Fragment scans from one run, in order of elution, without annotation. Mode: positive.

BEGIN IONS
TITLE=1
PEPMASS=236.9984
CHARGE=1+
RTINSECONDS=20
62.9822 132
80.9481 56
103.0132 258
131.0083 48
132.9876 999
133.9911 47
147.0033 115
156.9876 53
236.9986 223
END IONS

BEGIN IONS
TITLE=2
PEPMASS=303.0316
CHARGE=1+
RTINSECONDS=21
80.9481 256
82.9452 74
90.9768 62
135.0032 999
164.9209 42
176.0662 557
177.0697 64
184.9801 149
191.0412 55
END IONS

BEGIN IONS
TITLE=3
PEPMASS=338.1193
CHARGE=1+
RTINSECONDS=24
80.9482 210
82.9451 131
90.9768 64
104.9924 56
135.0033 707
158.9647 55
164.9209 133
176.0662 999
177.0695 71
203.0533 109
234.9828 46
248.0869 92
338.1188 77
END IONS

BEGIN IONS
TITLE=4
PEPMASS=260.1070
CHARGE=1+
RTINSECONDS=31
80.9481 395
82.9451 66
90.9766 58
135.0032 323
157.0796 999
158.0831 49
202.1081 73
229.0322 64
260.1068 799
END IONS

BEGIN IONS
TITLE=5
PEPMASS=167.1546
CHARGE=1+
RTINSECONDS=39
84.9599 999
102.9704 151
120.0811 179
120.9811 45
121.0844 96
125.9865 50
143.9972 52
167.1545 89
END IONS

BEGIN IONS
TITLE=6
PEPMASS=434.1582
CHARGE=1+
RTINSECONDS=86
90.9767 48
184.0529 999
185.0561 70
186.0496 158
258.1247 42
360.0852 135
END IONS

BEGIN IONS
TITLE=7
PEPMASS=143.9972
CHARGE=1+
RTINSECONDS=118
84.9599 999
100.1123 197
102.9705 146
114.1155 129
120.9811 47
END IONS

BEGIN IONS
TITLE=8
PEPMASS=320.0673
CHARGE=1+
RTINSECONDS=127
80.9482 41
84.9599 999
102.9704 138
178.1256 45
191.0042 45
297.0507 485
315.0616 104
END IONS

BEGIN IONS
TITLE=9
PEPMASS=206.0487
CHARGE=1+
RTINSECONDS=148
58.0656 53
84.9599 999
91.8908 82
102.9705 85
118.9103 54
125.9866 164
143.9974 245
148.1291 46
179.0487 49
184.9696 60
189.9017 51
END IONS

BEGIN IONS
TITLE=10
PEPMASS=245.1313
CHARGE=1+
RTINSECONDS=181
57.0705 62
169.0862 43
170.0547 999
171.0580 195
188.0656 364
189.0690 83
245.1311 66
END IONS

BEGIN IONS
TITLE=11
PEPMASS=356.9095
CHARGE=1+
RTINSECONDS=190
58.0656 47
63.0903 45
90.9768 999
91.8902 197
91.8934 149
91.9234 49
127.1537 52
133.0865 51
183.2282 53
220.9349 735
288.9218 270
END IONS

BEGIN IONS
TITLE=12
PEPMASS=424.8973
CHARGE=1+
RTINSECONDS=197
80.9483 77
86.0659 59
90.9767 999
111.9255 62
121.0349 58
137.0021 72
146.8645 63
220.9345 564
288.9229 256
END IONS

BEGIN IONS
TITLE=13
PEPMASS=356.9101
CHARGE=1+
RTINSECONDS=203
90.9768 999
195.9296 40
220.9349 634
288.9229 250
END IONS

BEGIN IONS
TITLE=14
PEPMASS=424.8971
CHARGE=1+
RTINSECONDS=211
59.0071 47
59.0629 53
74.0050 57
80.9483 67
90.9767 999
91.8922 82
195.9182 61
220.9348 820
270.1245 71
288.9217 373
END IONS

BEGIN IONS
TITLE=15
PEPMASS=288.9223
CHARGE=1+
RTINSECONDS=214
90.9768 999
201.0553 119
220.9347 281
END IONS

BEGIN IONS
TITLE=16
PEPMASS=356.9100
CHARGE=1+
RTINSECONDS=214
90.9768 999
91.9802 42
220.9349 522
288.9222 301
END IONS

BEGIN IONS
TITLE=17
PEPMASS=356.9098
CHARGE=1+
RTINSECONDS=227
80.9480 44
85.0286 63
90.9768 999
91.8926 47
220.9348 588
265.2970 44
288.9226 186
END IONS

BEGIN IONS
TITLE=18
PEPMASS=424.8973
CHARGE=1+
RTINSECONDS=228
64.0589 50
80.9480 65
90.9767 999
119.1120 54
220.9351 623
261.9793 57
288.9219 292
END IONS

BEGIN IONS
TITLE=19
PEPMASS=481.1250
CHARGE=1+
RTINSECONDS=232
76.0738 51
81.0701 91
83.9727 51
89.8720 53
90.9767 172
111.8975 54
142.9388 348
164.9208 999
218.7434 64
303.8329 63
321.9579 60
433.4502 72
452.3584 68
459.8681 65
464.6619 66
END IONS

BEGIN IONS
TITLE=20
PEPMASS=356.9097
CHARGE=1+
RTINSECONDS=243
80.9482 52
90.9767 999
123.0810 40
159.0346 40
220.9348 754
276.9859 42
288.9222 356
END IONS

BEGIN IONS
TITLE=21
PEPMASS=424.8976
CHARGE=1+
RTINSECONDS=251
60.9975 41
90.9768 999
96.9219 54
210.1179 42
220.9350 542
239.1484 49
254.7664 53
259.7397 49
288.9218 391
293.3050 64
410.7479 44
END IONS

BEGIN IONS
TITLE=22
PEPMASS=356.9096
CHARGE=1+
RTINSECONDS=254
90.9767 999
220.9348 517
288.9218 218
END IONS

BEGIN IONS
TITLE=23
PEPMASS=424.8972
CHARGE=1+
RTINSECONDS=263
68.8907 48
80.9482 49
90.9768 999
110.9561 40
135.9168 44
179.7993 50
220.9347 705
285.1203 59
288.9227 249
324.3163 59
END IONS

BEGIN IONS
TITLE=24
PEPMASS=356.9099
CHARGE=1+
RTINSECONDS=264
90.9768 999
220.9347 707
221.9388 43
288.9220 238
END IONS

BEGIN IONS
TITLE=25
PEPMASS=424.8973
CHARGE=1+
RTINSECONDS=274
59.0497 55
80.9480 62
90.9768 999
220.9347 549
288.9220 339
END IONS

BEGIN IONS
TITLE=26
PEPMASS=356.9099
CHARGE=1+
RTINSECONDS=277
90.9768 999
220.9348 611
288.9220 245
END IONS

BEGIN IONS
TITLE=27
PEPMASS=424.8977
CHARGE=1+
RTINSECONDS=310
90.9768 999
220.9349 705
288.9222 398
END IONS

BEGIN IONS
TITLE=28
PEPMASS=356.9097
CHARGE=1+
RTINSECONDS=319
80.9481 46
90.9767 999
220.9347 547
288.9223 247
END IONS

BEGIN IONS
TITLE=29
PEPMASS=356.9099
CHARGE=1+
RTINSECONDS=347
90.9768 999
91.8906 41
220.9348 607
288.9217 233
315.1898 41
END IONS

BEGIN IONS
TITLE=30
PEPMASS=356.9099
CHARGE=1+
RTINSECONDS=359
80.9482 41
90.9768 999
193.9237 46
220.9350 589
246.1580 50
286.9760 52
288.9222 289
292.2330 46
318.9034 44
343.9784 42
END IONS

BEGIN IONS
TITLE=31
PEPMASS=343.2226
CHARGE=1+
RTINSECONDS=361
51.8940 63
66.9801 50
70.9290 63
80.9481 320
82.9452 99
89.0410 59
90.9768 251
91.8907 77
105.0337 93
140.0688 79
157.0131 85
163.0754 258
173.9891 63
185.0202 78
238.9540 84
297.0426 75
303.2405 151
343.2226 999
END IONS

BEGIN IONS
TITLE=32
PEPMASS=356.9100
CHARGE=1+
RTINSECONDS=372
77.9240 43
80.9481 67
90.9767 999
141.0463 52
144.1387 49
173.9566 49
220.9349 504
250.7184 54
288.9224 306
310.1017 54
315.2372 52
END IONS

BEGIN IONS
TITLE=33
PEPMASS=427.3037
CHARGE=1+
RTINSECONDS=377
73.0287 50
80.9480 127
83.0148 57
90.9768 249
96.9220 73
102.9148 65
197.1921 66
288.8935 66
319.3623 62
387.7580 65
406.3116 64
427.3041 999
END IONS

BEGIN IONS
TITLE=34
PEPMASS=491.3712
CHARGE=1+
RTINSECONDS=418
90.9767 168
91.8916 70
98.8694 35
153.0170 35
183.8120 33
184.8887 86
211.0711 47
247.0538 31
268.1415 96
269.1493 67
275.0090 38
290.0143 32
491.3709 999
END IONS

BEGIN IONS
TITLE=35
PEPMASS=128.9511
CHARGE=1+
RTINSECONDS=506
77.9990 157
86.0066 80
87.0042 999
88.9527 101
96.0094 98
113.9640 470
END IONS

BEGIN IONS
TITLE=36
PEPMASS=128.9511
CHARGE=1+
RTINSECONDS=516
77.9990 158
86.0065 75
87.0042 999
87.0555 47
88.9527 74
96.0095 74
113.9640 433
END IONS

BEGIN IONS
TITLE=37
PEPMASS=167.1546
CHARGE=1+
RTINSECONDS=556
84.9599 999
102.9705 166
120.9811 53
125.9866 47
143.9972 51
167.1545 126
END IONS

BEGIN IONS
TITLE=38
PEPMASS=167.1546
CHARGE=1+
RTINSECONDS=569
84.9599 999
102.9704 153
120.9811 45
125.9866 47
143.9971 54
167.1546 119
END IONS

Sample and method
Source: Homo sapiens
MS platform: Q Exactive
Material: serum
Title: U19 T1000 Serum Untargeted Metabolomics
Keywords: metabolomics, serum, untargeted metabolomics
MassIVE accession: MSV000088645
